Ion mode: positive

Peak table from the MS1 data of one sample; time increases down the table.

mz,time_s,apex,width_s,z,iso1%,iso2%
550.534,1054,5.3e1,11,1,58,-
624.655,1054,4.9e1,9,-,-,-
536.527,1054,4.5e1,4,-,-,-
102.131,1054,4.4e1,10,-,-,-
621.618,1054,3.5e1,6,-,-,-
217.108,1054,3.3e1,6,-,-,-
666.686,1054,3.3e1,10,-,-,-
650.664,1055,5.9e1,20,-,-,-
401.299,1055,3.9e1,4,-,-,-
443.332,1055,3.0e1,5,-,-,-
273.173,1055,2.8e1,5,-,-,-
959.583,1055,2.7e1,5,-,-,-
686.666,1055,3.0e1,3,-,-,-
112.091,1055,2.3e1,10,-,-,-
129.991,1056,3.5e1,17,-,-,-
147.989,1056,1.8e1,5,-,-,-
261.140,1056,1.6e1,10,-,-,-
357.263,1056,4.9e1,4,-,-,-
688.680,1056,3.4e1,4,-,-,-
571.490,1056,2.8e1,9,-,-,-
720.723,1056,2.1e1,4,-,-,-
531.478,1056,1.7e1,5,-,-,-
533.372,1056,1.6e1,5,-,-,-
960.598,1056,1.6e1,4,-,-,-
797.162,1056,1.5e1,4,-,-,-
573.498,1057,2.6e1,5,-,-,-
783.194,1057,2.4e1,3,-,-,-
265.967,1057,5.0e1,10,-,-,-
631.584,1057,4.2e1,11,-,-,-
658.638,1057,3.7e1,5,-,-,-
637.647,1057,3.0e1,10,-,-,-
570.602,1057,2.6e1,5,-,-,-
750.529,1057,2.5e1,2,-,-,-
518.468,1057,2.3e1,4,-,-,-
102.090,1057,2.0e1,3,-,-,-
707.508,1057,1.9e1,5,-,-,-
583.488,1057,1.8e1,6,-,-,-
537.544,1057,1.5e1,5,-,-,-
660.648,1058,5.0e1,6,-,-,-
652.678,1058,4.3e1,9,-,-,-
548.523,1058,3.9e1,8,-,-,-
577.552,1058,3.9e1,10,-,-,-
551.533,1058,3.4e1,5,-,-,-
583.610,1058,2.8e1,9,-,-,-
684.635,1058,2.8e1,5,-,-,-
362.934,1058,2.8e1,7,-,-,-
545.476,1058,2.4e1,4,-,-,-
595.490,1058,1.8e1,5,-,-,-
486.269,1058,1.7e1,6,-,-,-
265.971,1058,5.5e1,6,-,-,-
549.512,1058,3.5e1,7,-,-,-
666.699,1058,3.1e1,8,-,-,-
366.328,1058,2.5e1,10,-,-,-
601.552,1058,2.2e1,4,-,-,-
401.948,1058,2.1e1,5,-,-,-
628.572,1059,3.5e1,11,-,-,-
406.336,1059,2.9e1,3,-,-,-
525.517,1059,2.2e1,5,-,-,-
618.604,1059,6.1e1,4,1,54,-
632.621,1059,5.9e1,8,-,-,-
587.523,1059,3.3e1,4,-,-,-
612.561,1059,3.0e1,5,-,-,-
429.323,1059,3.0e1,3,-,-,-
694.499,1059,2.8e1,6,-,-,-
714.694,1059,2.0e1,3,-,-,-
492.459,1059,2.0e1,6,-,-,-
393.303,1059,1.8e1,7,-,-,-
648.642,1060,6.3e1,6,-,-,-
632.612,1060,6.3e1,16,-,-,-
564.557,1060,6.2e1,11,-,-,-
596.616,1060,5.8e1,4,-,-,-
588.556,1060,4.7e1,18,-,-,-
644.612,1060,4.4e1,6,-,-,-
537.522,1060,3.2e1,2,-,-,-
512.520,1060,2.9e1,10,-,-,-
273.175,1060,2.5e1,4,-,-,-
597.633,1060,2.4e1,4,-,-,-
454.377,1060,2.1e1,3,-,-,-
494.455,1060,2.0e1,4,-,-,-
689.540,1060,1.9e1,4,-,-,-
498.911,1060,1.9e1,6,-,-,-
478.438,1060,1.5e1,13,-,-,-
524.522,1060,4.8e1,12,-,-,-
565.546,1060,3.7e1,4,-,-,-
577.412,1060,2.1e1,4,-,-,-
242.930,1060,1.6e1,5,-,-,-
510.504,1061,4.3e1,16,-,-,-
145.989,1061,3.2e1,6,-,-,-
611.639,1061,2.9e1,8,-,-,-
569.576,1061,2.1e1,4,-,-,-
484.390,1061,1.5e1,4,-,-,-
646.631,1061,6.1e1,12,-,-,-
624.642,1061,5.1e1,8,-,-,-
574.541,1061,4.5e1,12,-,-,-
413.269,1061,2.8e1,5,-,-,-
633.620,1061,2.7e1,2,-,-,-
539.543,1061,2.6e1,12,-,-,-
399.319,1061,2.4e1,7,-,-,-
304.981,1061,2.0e1,7,-,-,-
533.364,1061,1.8e1,3,-,-,-
